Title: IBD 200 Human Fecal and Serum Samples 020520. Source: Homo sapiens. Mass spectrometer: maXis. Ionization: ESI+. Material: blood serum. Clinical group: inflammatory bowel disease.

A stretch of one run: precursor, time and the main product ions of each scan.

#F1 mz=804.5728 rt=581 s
801.684 : 2, 750.512 : 5, 749.510 : 12, 747.494 : 3, 746.480 : 9, 745.479 : 17, 626.519 : 5, 625.515 : 14, 623.495 : 4, 622.490 : 7, 621.487 : 20, 603.533 : 3, 599.505 : 4, 313.276 : 2, 185.076 : 6, 184.072 : 100, 146.981 : 20, 86.095 : 7

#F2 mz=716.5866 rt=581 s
698.561 : 6, 536.502 : 20, 520.502 : 9, 519.497 : 7, 518.492 : 12, 506.498 : 5, 425.217 : 3, 387.245 : 3, 282.279 : 8, 266.273 : 4, 265.271 : 9, 264.268 : 46, 252.269 : 8, 236.238 : 3, 185.077 : 9, 184.072 : 100, 133.084 : 3, 85.030 : 3

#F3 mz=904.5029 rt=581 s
902.488 : 6, 837.688 : 6, 836.673 : 10, 650.530 : 6, 306.983 : 22, 305.980 : 100, 303.984 : 10, 184.070 : 17, 147.100 : 7, 89.058 : 6

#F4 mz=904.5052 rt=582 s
902.685 : 7, 902.493 : 7, 839.764 : 6, 836.678 : 8, 835.667 : 9, 833.560 : 5, 832.579 : 7, 743.465 : 5, 602.242 : 7, 306.981 : 28, 305.981 : 100, 284.000 : 5, 283.021 : 11, 184.071 : 18

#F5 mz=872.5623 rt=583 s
872.561 : 10, 817.592 : 10, 816.591 : 12, 811.628 : 6, 810.604 : 25, 809.588 : 19, 808.587 : 50, 806.567 : 12, 805.561 : 38, 804.552 : 63, 750.496 : 6, 749.515 : 11, 746.483 : 13, 745.475 : 16, 625.519 : 14, 205.134 : 7, 184.071 : 100, 89.055 : 6

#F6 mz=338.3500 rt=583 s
163.149 : 13, 149.131 : 30, 135.116 : 35, 125.096 : 17, 121.100 : 32, 114.089 : 16, 111.079 : 19, 109.100 : 16, 107.083 : 21, 100.111 : 14, 100.075 : 26, 97.101 : 53, 97.063 : 42, 95.084 : 39, 93.069 : 32, 83.085 : 100, 81.070 : 31, 69.069 : 33

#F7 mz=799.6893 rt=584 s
797.610 : 2, 796.616 : 4, 795.616 : 4, 746.475 : 3, 745.478 : 14, 622.488 : 4, 621.485 : 15, 599.508 : 2, 489.235 : 1, 186.076 : 2, 185.075 : 10, 184.072 : 100, 146.981 : 4, 124.999 : 1, 86.095 : 2

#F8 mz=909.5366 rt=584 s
907.504 : 14, 906.483 : 27, 905.477 : 32, 856.583 : 7, 823.595 : 6, 782.580 : 5, 652.536 : 11, 651.537 : 19, 624.235 : 7, 351.175 : 6, 307.983 : 13, 306.983 : 21, 305.978 : 100, 303.984 : 9, 286.014 : 5, 283.015 : 8, 266.992 : 5, 184.071 : 10

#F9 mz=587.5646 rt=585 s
585.479 : 100, 585.335 : 50, 558.022 : 52, 527.447 : 56, 527.294 : 46, 455.990 : 44, 191.064 : 58

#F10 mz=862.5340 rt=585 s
860.613 : 14, 859.602 : 7, 858.599 : 12, 810.588 : 6, 809.580 : 8, 808.580 : 21, 806.560 : 11, 805.554 : 27, 804.553 : 71, 799.510 : 10, 749.510 : 7, 747.491 : 6, 746.477 : 6, 745.476 : 21, 621.485 : 12, 604.539 : 10, 603.532 : 16, 184.072 : 100

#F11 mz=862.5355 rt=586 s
860.613 : 22, 859.593 : 7, 858.588 : 11, 809.584 : 12, 808.579 : 25, 806.569 : 14, 805.555 : 34, 804.551 : 56, 799.527 : 8, 749.499 : 9, 746.459 : 8, 745.487 : 13, 676.520 : 10, 621.478 : 12, 603.534 : 7, 184.072 : 100, 146.980 : 9, 86.096 : 7

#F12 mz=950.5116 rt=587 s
909.525 : 6, 905.492 : 6, 904.473 : 6, 810.607 : 6, 809.595 : 19, 808.586 : 28, 806.557 : 12, 805.596 : 8, 805.542 : 6, 804.557 : 21, 787.615 : 8, 786.595 : 27, 783.579 : 37, 782.568 : 36, 749.514 : 7, 385.197 : 6, 305.982 : 15, 184.072 : 100

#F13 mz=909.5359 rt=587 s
907.492 : 4, 906.483 : 20, 905.487 : 17, 856.596 : 4, 714.575 : 5, 652.545 : 11, 651.536 : 23, 604.260 : 5, 316.010 : 4, 307.981 : 10, 306.977 : 12, 305.979 : 100, 289.982 : 6, 184.074 : 7, 151.085 : 7, 89.061 : 5

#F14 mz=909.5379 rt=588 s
907.504 : 10, 906.495 : 17, 905.482 : 23, 856.590 : 9, 804.539 : 5, 709.298 : 5, 657.381 : 5, 652.545 : 10, 651.532 : 30, 603.258 : 5, 602.252 : 7, 307.983 : 9, 306.979 : 27, 305.978 : 100, 303.986 : 5, 289.985 : 5, 184.073 : 9, 144.110 : 4

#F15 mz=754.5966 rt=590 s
752.553 : 5, 751.535 : 3, 751.487 : 2, 751.302 : 2, 615.565 : 2, 614.560 : 3, 613.558 : 9, 611.532 : 3, 391.190 : 2, 362.274 : 2, 361.282 : 2, 252.161 : 3, 235.153 : 2, 229.137 : 2, 184.073 : 100, 164.007 : 2, 159.135 : 3

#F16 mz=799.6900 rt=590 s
796.592 : 1, 795.607 : 2, 746.478 : 3, 745.478 : 19, 622.490 : 4, 621.486 : 25, 600.508 : 1, 599.503 : 3, 313.272 : 1, 186.074 : 2, 185.075 : 11, 184.072 : 100, 146.981 : 10, 125.000 : 2, 86.095 : 5

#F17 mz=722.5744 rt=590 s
719.585 : 4, 685.443 : 7, 665.458 : 4, 664.466 : 17, 585.529 : 5, 541.483 : 14, 540.479 : 17, 379.215 : 4, 364.256 : 3, 363.289 : 6, 361.272 : 6, 337.272 : 20, 307.297 : 5, 223.133 : 4, 184.072 : 100, 153.128 : 3, 133.085 : 4, 125.000 : 4

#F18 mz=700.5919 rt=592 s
683.563 : 5, 682.563 : 11, 521.507 : 10, 520.508 : 25, 505.522 : 2, 504.510 : 3, 502.496 : 8, 283.281 : 2, 282.280 : 13, 265.272 : 27, 264.269 : 89, 256.266 : 2, 252.268 : 6, 247.239 : 2, 185.074 : 6, 184.072 : 100, 124.997 : 2, 104.106 : 2

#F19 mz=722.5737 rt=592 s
719.528 : 4, 696.428 : 4, 664.473 : 10, 664.279 : 5, 600.025 : 4, 577.017 : 4, 540.479 : 6, 447.186 : 4, 337.270 : 11, 335.259 : 4, 195.098 : 4, 185.076 : 9, 184.072 : 100, 146.980 : 6, 133.085 : 5, 124.998 : 4, 98.981 : 4, 64.978 : 5

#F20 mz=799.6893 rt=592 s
796.618 : 2, 795.606 : 3, 746.483 : 4, 745.480 : 19, 622.486 : 4, 621.486 : 22, 599.506 : 3, 313.275 : 2, 186.076 : 1, 185.075 : 8, 184.072 : 100, 146.980 : 6, 104.107 : 1, 86.096 : 3

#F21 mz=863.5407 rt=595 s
860.624 : 7, 809.591 : 19, 808.583 : 25, 806.562 : 11, 805.552 : 28, 804.555 : 100, 794.563 : 8, 749.504 : 10, 746.476 : 21, 745.481 : 19, 622.491 : 11, 621.481 : 19, 604.540 : 11, 603.544 : 12, 526.332 : 9, 184.073 : 65, 146.979 : 7, 89.058 : 12

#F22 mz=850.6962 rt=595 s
848.485 : 6, 847.633 : 6, 846.631 : 7, 826.083 : 5, 797.518 : 10, 795.565 : 7, 794.575 : 7, 790.586 : 6, 780.557 : 6, 745.477 : 6, 673.531 : 15, 519.276 : 6, 186.118 : 6, 185.076 : 8, 184.073 : 100, 146.982 : 7, 123.042 : 6

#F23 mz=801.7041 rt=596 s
799.676 : 3, 798.592 : 2, 747.480 : 5, 746.481 : 12, 745.478 : 46, 623.497 : 3, 622.488 : 18, 621.487 : 48, 600.504 : 4, 599.503 : 8, 489.234 : 2, 441.240 : 1, 313.277 : 3, 185.076 : 6, 184.072 : 100, 146.981 : 18, 124.999 : 2, 86.095 : 8

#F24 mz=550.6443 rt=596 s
548.348 : 75, 351.188 : 54, 298.348 : 76, 295.116 : 62, 267.117 : 59, 235.130 : 100, 127.076 : 61, 99.078 : 52

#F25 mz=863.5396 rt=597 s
861.463 : 7, 860.623 : 15, 809.589 : 9, 808.580 : 33, 805.559 : 31, 804.556 : 96, 794.584 : 8, 749.504 : 9, 746.486 : 8, 745.477 : 28, 626.512 : 8, 622.484 : 7, 621.479 : 13, 604.544 : 10, 603.534 : 14, 599.498 : 8, 191.128 : 9, 184.073 : 100

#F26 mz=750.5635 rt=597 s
748.553 : 17, 707.495 : 6, 705.476 : 6, 696.541 : 5, 611.525 : 6, 605.549 : 7, 566.505 : 7, 435.940 : 6, 363.293 : 10, 185.076 : 22, 184.072 : 100, 164.008 : 9, 120.965 : 11, 111.115 : 9, 109.101 : 10, 89.063 : 8

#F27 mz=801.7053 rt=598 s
799.663 : 1, 749.509 : 1, 747.486 : 4, 746.483 : 12, 745.478 : 32, 623.499 : 3, 622.489 : 12, 621.485 : 40, 600.511 : 2, 599.501 : 7, 489.243 : 2, 313.271 : 2, 186.076 : 2, 185.074 : 8, 184.072 : 100, 146.980 : 12, 124.998 : 2, 86.095 : 4

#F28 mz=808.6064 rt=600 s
806.560 : 4, 805.560 : 5, 804.550 : 6, 750.518 : 3, 749.511 : 5, 747.485 : 2, 746.480 : 4, 745.480 : 6, 626.518 : 2, 625.518 : 6, 623.495 : 2, 622.488 : 5, 621.485 : 9, 603.533 : 2, 185.075 : 5, 184.072 : 100, 146.981 : 12, 86.096 : 4

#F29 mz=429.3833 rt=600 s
427.312 : 7, 219.139 : 7, 205.120 : 5, 203.105 : 6, 191.107 : 11, 189.089 : 5, 177.090 : 16, 173.132 : 5, 166.094 : 13, 165.090 : 100, 163.112 : 11, 151.072 : 7, 149.094 : 16, 138.097 : 5, 137.096 : 9, 121.101 : 7, 109.099 : 8, 93.069 : 5

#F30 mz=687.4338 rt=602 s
685.571 : 3, 685.438 : 15, 428.220 : 3, 223.093 : 4, 185.074 : 6, 184.073 : 100, 123.079 : 4

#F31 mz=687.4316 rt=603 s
685.577 : 5, 685.525 : 3, 685.435 : 26, 685.316 : 5, 504.341 : 3, 457.408 : 3, 414.303 : 5, 237.109 : 3, 185.078 : 9, 184.072 : 100

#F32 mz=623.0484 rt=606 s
558.015 : 35, 541.011 : 11, 540.006 : 100, 477.989 : 24, 475.994 : 21, 457.980 : 6, 455.989 : 10, 415.969 : 5, 413.974 : 11, 394.963 : 4, 393.968 : 18, 373.964 : 5, 353.954 : 5, 351.958 : 8, 331.955 : 7, 289.943 : 6, 269.939 : 5, 262.253 : 6

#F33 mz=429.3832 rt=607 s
233.152 : 4, 219.138 : 10, 206.126 : 4, 205.120 : 17, 191.105 : 21, 189.127 : 4, 187.111 : 5, 177.089 : 26, 175.112 : 5, 166.093 : 13, 165.090 : 100, 163.111 : 21, 149.095 : 29, 145.100 : 4, 139.075 : 5, 137.095 : 8, 135.079 : 4, 81.068 : 5

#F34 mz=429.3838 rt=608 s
233.153 : 4, 219.137 : 7, 205.122 : 17, 191.105 : 19, 177.126 : 5, 177.090 : 18, 175.112 : 6, 166.093 : 10, 165.090 : 100, 163.111 : 17, 151.074 : 6, 149.095 : 13, 137.095 : 7, 135.079 : 6, 121.100 : 4, 109.100 : 5, 107.084 : 4, 95.085 : 6

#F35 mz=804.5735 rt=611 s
750.504 : 2, 749.507 : 6, 747.491 : 1, 746.486 : 4, 745.476 : 13, 626.521 : 2, 625.516 : 4, 623.495 : 3, 622.493 : 7, 621.489 : 14, 603.547 : 2, 600.503 : 2, 599.497 : 2, 185.075 : 3, 184.072 : 100, 146.980 : 14, 124.997 : 2, 86.096 : 5

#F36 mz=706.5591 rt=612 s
704.560 : 10, 704.465 : 6, 703.580 : 6, 703.534 : 7, 703.431 : 24, 685.563 : 6, 563.539 : 9, 539.295 : 8, 506.498 : 6, 283.145 : 6, 197.080 : 6, 195.104 : 6, 185.079 : 10, 184.073 : 100, 145.118 : 6

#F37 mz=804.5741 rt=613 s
750.547 : 2, 750.511 : 2, 749.509 : 6, 747.493 : 2, 746.482 : 5, 745.477 : 13, 626.516 : 2, 625.516 : 5, 622.491 : 8, 621.485 : 12, 603.533 : 2, 600.500 : 1, 599.509 : 2, 185.076 : 7, 184.072 : 100, 146.981 : 11, 124.999 : 2, 86.096 : 6

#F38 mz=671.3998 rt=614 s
338.339 : 90, 337.158 : 79, 221.113 : 94, 184.075 : 79, 181.082 : 100

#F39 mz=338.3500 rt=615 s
149.131 : 25, 135.116 : 49, 125.094 : 16, 121.099 : 55, 114.089 : 19, 111.081 : 18, 109.101 : 46, 107.086 : 57, 100.074 : 59, 97.100 : 100, 97.065 : 20, 95.085 : 63, 93.069 : 38, 83.085 : 80, 81.070 : 41, 79.055 : 29, 69.071 : 45, 67.053 : 17

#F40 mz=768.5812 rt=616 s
768.587 : 3, 766.978 : 2, 766.585 : 2, 629.549 : 3, 628.583 : 2, 628.533 : 11, 627.535 : 23, 362.284 : 2, 357.153 : 1, 341.307 : 8, 267.265 : 3, 185.073 : 5, 184.072 : 100, 177.162 : 1, 149.130 : 1, 97.098 : 1, 86.094 : 3, 71.084 : 1

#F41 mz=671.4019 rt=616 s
669.545 : 56, 669.344 : 100, 221.121 : 63, 79.054 : 56

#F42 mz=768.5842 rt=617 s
768.590 : 6, 705.478 : 2, 629.540 : 6, 628.539 : 16, 627.534 : 36, 351.176 : 2, 341.306 : 4, 330.273 : 3, 295.145 : 2, 251.090 : 2, 233.200 : 2, 185.076 : 9, 184.072 : 100, 151.144 : 2, 147.115 : 2, 111.077 : 2, 95.086 : 2, 86.097 : 3

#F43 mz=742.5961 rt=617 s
603.530 : 5, 600.495 : 13, 599.502 : 25, 431.194 : 5, 249.113 : 4, 237.109 : 5, 185.076 : 7, 184.073 : 100, 123.040 : 8

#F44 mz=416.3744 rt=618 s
192.114 : 7, 191.106 : 22, 184.983 : 5, 177.091 : 10, 173.092 : 4, 164.080 : 6, 163.074 : 6, 152.079 : 17, 151.074 : 100, 150.066 : 25, 149.096 : 5, 135.077 : 4, 123.080 : 6, 122.072 : 5, 119.085 : 7, 80.947 : 7

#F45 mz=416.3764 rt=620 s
414.327 : 6, 191.067 : 7, 177.089 : 6, 152.081 : 17, 151.074 : 100, 150.066 : 31, 148.075 : 11, 146.912 : 6, 122.070 : 9, 95.084 : 11

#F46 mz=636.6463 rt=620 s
635.146 : 8, 634.176 : 5, 633.149 : 8, 618.608 : 8, 616.639 : 5, 601.621 : 4, 381.183 : 6, 354.369 : 6, 286.316 : 5, 282.276 : 15, 268.297 : 23, 266.279 : 7, 265.274 : 12, 264.267 : 100, 252.273 : 7, 251.263 : 9, 250.252 : 21, 123.038 : 5

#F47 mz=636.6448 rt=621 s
634.168 : 5, 633.387 : 6, 619.624 : 8, 618.623 : 11, 616.646 : 7, 603.441 : 5, 419.191 : 4, 283.283 : 10, 282.280 : 20, 268.295 : 20, 265.269 : 20, 264.268 : 100, 252.266 : 8, 251.254 : 7, 250.251 : 18, 237.111 : 7, 209.079 : 4, 169.092 : 4

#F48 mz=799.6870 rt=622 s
797.617 : 2, 797.411 : 2, 796.573 : 4, 756.500 : 3, 755.497 : 3, 746.477 : 2, 745.479 : 9, 622.484 : 5, 621.491 : 11, 612.498 : 2, 599.513 : 2, 473.975 : 2, 331.209 : 2, 185.076 : 8, 184.073 : 100, 146.981 : 9, 124.999 : 2, 86.094 : 2

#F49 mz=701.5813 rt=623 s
699.434 : 11, 698.459 : 8, 672.386 : 16, 671.389 : 27, 647.368 : 5, 603.516 : 5, 561.382 : 5, 395.165 : 6, 377.239 : 5, 343.179 : 6, 293.059 : 5, 279.120 : 6, 262.213 : 5, 197.077 : 5, 185.084 : 5, 184.071 : 100

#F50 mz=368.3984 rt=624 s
285.009 : 40, 250.175 : 70, 200.202 : 73, 144.136 : 48, 116.105 : 77, 102.091 : 45, 100.074 : 67, 97.099 : 54, 95.083 : 61, 88.075 : 83, 83.084 : 70, 81.070 : 100, 67.054 : 40

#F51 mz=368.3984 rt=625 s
307.189 : 20, 285.006 : 20, 235.098 : 20, 183.059 : 26, 123.041 : 30, 102.092 : 100, 95.085 : 56, 93.069 : 27, 88.075 : 57, 77.039 : 22, 74.059 : 26

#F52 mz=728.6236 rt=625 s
710.601 : 8, 686.434 : 7, 685.432 : 15, 658.603 : 4, 549.541 : 7, 548.537 : 13, 530.539 : 4, 337.270 : 4, 284.291 : 6, 282.281 : 4, 265.271 : 8, 264.267 : 68, 252.275 : 4, 237.112 : 7, 236.237 : 16, 185.077 : 8, 184.072 : 100, 146.980 : 4

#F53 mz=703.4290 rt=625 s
701.590 : 6, 701.423 : 10, 685.572 : 6, 673.389 : 9, 672.393 : 26, 671.382 : 35, 645.366 : 18, 439.242 : 5, 368.396 : 6, 359.022 : 6, 355.075 : 7, 338.340 : 6, 295.196 : 6, 293.141 : 6, 291.153 : 6, 239.111 : 6, 185.076 : 18, 184.073 : 100

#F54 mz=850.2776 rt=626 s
446.118 : 10, 445.117 : 26, 430.088 : 17, 429.089 : 32, 373.098 : 14, 372.104 : 17, 371.100 : 65, 359.027 : 20, 357.067 : 16, 356.070 : 28, 355.070 : 100, 341.018 : 13, 299.060 : 24, 297.081 : 15, 281.054 : 10, 224.062 : 11, 223.062 : 29, 184.072 : 12

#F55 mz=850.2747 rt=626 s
446.120 : 13, 445.122 : 23, 431.089 : 15, 430.088 : 13, 429.086 : 33, 373.096 : 19, 372.103 : 16, 371.103 : 59, 359.032 : 11, 357.067 : 16, 356.069 : 33, 355.068 : 100, 341.017 : 19, 299.062 : 16, 297.079 : 8, 285.010 : 8, 281.054 : 17, 223.063 : 15

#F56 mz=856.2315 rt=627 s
673.511 : 27, 445.120 : 23, 430.085 : 32, 373.097 : 86, 372.100 : 41, 371.098 : 68, 361.031 : 23, 359.066 : 32, 359.021 : 31, 358.062 : 43, 357.070 : 100, 356.068 : 69, 355.070 : 81, 299.075 : 27, 285.010 : 19, 225.062 : 21, 223.064 : 37, 184.072 : 60

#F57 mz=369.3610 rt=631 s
215.177 : 15, 175.147 : 27, 161.131 : 77, 149.132 : 16, 147.116 : 100, 145.099 : 15, 135.116 : 47, 133.100 : 32, 123.116 : 18, 121.100 : 24, 119.084 : 55, 109.100 : 67, 107.085 : 31, 105.069 : 62, 95.084 : 63, 93.069 : 30, 91.053 : 19, 81.069 : 41

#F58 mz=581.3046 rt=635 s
579.321 : 7, 454.372 : 10, 453.366 : 27, 452.362 : 100, 295.158 : 4, 279.162 : 5, 266.284 : 12, 237.109 : 4, 203.065 : 5, 163.068 : 6, 123.042 : 7

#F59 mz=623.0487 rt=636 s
558.012 : 19, 541.008 : 5, 540.005 : 100, 477.990 : 29, 475.990 : 11, 455.985 : 12, 415.974 : 8, 413.975 : 6, 393.969 : 15, 331.950 : 5, 291.940 : 6

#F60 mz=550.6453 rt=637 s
548.623 : 58, 404.308 : 61, 323.144 : 39, 321.215 : 41, 305.134 : 52, 264.273 : 41, 237.101 : 54, 211.144 : 59, 209.131 : 43, 183.109 : 43, 179.065 : 59, 159.114 : 41, 157.107 : 43, 145.101 : 44, 123.116 : 92, 121.098 : 64, 119.085 : 100, 115.964 : 44
